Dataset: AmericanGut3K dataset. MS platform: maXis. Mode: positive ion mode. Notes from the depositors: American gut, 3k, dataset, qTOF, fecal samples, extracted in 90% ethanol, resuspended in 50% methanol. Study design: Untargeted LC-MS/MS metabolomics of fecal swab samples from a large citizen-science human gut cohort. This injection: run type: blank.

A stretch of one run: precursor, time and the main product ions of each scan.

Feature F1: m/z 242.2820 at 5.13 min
strong (>30%): 242.2833
medium (5-30%): 142.9457 145.0219 209.1169 218.9817 223.1679

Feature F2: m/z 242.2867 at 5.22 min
strong (>30%): 242.2854
medium (5-30%): 85.0994 221.0119
weak (<5%): 95.0857 99.1169 130.8905 141.1273 193.1425

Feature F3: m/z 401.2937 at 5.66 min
strong (>30%): 401.2888
medium (5-30%): 117.9569 125.0218 137.0977 151.9783 174.0596 183.1164 189.0849 238.8669 328.9779 343.0974 348.9259 357.0092 376.9911 378.0130 385.4227 399.2515
weak (<5%): 223.0290 241.1165 245.9255 354.9975 393.6602

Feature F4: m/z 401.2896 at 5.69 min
strong (>30%): 401.2887
medium (5-30%): 115.9591 149.0131 207.0907 207.9592 257.2698 289.1483 331.8523 347.9989 355.8970 357.0000 367.0048 371.2104 377.0030 398.8659 399.2819
weak (<5%): 102.9699 183.0093 232.0174 335.9985 375.7036

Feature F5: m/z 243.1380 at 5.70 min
strong (>30%): 243.1378
medium (5-30%): 85.0990 99.1176 118.9825 183.1063 211.2004 230.1341

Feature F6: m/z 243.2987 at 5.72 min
strong (>30%): 145.0184

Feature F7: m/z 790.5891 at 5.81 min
strong (>30%): 117.0940 235.1342 789.0458 790.5938
medium (5-30%): 175.1378 233.1821 343.2493 491.4537 525.0932 547.1758 605.3938 687.9942 702.0107 737.4759 742.0063 783.9824

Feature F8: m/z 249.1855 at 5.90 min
strong (>30%): 193.1193 249.1871
medium (5-30%): 127.1121 140.9930 147.1104 183.9218 199.9284 205.8847

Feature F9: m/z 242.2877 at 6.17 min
strong (>30%): 242.2839
medium (5-30%): 85.1011 107.0869 201.1966 235.9465
weak (<5%): 81.0726

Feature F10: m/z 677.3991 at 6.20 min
strong (>30%): 677.4031
medium (5-30%): 83.0494 157.1282 184.0732 283.9838 391.2330 414.2534 537.6338 540.8452 591.3750 631.4106 632.4326 657.2970 674.0590
weak (<5%): 314.7744 355.8143 367.7587 517.2883 559.0591 563.0192 650.9242 674.4722

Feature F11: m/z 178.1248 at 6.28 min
strong (>30%): 178.1232
medium (5-30%): 91.0535 119.0506 135.9260 153.9367

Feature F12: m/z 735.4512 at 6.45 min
strong (>30%): 735.4491
medium (5-30%): 168.0970 203.1289 225.1263 335.6920 350.1591 374.8764 378.9583 397.0096 437.1939 448.1557 457.2952 486.5308 589.3550 631.4194 689.4417 695.9053 719.4675 731.4261 733.0889
weak (<5%): 88.0512 391.2845
